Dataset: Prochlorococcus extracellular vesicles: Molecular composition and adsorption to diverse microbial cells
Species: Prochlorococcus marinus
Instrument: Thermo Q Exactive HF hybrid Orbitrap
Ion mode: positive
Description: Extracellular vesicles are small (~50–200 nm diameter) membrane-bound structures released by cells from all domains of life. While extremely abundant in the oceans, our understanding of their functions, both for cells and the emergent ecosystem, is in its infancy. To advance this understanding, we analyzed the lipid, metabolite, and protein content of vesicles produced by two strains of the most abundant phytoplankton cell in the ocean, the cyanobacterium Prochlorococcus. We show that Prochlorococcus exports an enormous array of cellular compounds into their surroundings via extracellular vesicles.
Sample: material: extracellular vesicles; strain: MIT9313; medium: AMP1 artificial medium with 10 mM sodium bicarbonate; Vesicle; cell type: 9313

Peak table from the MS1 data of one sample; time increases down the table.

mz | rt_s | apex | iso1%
94.547 | 960 | 1.7e5 | -
128.118 | 960 | 2.0e5 | -
261.014 | 960 | 7.2e4 | -
220.033 | 960 | 6.5e4 | -
697.802 | 960 | 5.6e4 | -
87.069 | 962 | 5.4e4 | -
241.155 | 963 | 3.9e4 | -
874.701 | 965 | 5.9e4 | -
86.084 | 965 | 4.1e4 | -
752.753 | 966 | 2.3e5 | 39
493.858 | 966 | 2.0e5 | -
449.147 | 967 | 6.4e4 | -
181.014 | 967 | 5.7e4 | -
367.094 | 968 | 5.5e5 | 8
654.780 | 968 | 1.7e5 | -
500.863 | 968 | 8.4e4 | -
746.762 | 968 | 4.8e4 | -
873.703 | 968 | 4.7e4 | -
309.041 | 969 | 1.6e5 | -
557.814 | 969 | 9.2e4 | -
850.733 | 969 | 8.0e4 | -
632.818 | 969 | 7.4e4 | -
222.012 | 970 | 5.9e4 | -
88.087 | 971 | 4.0e4 | -
656.776 | 973 | 9.8e4 | -
872.704 | 973 | 9.4e4 | -
670.761 | 973 | 5.4e4 | -
164.930 | 973 | 4.7e4 | -
227.024 | 974 | 4.0e4 | -
239.149 | 974 | 3.9e4 | -
655.778 | 975 | 8.1e4 | -
155.129 | 975 | 4.0e4 | -
632.809 | 975 | 5.6e4 | -
180.159 | 975 | 4.9e4 | -
242.223 | 975 | 4.5e4 | -
177.077 | 976 | 4.1e4 | -
94.546 | 977 | 1.8e5 | -
165.071 | 978 | 5.2e5 | -
236.995 | 978 | 7.2e4 | -
180.054 | 978 | 4.9e4 | -
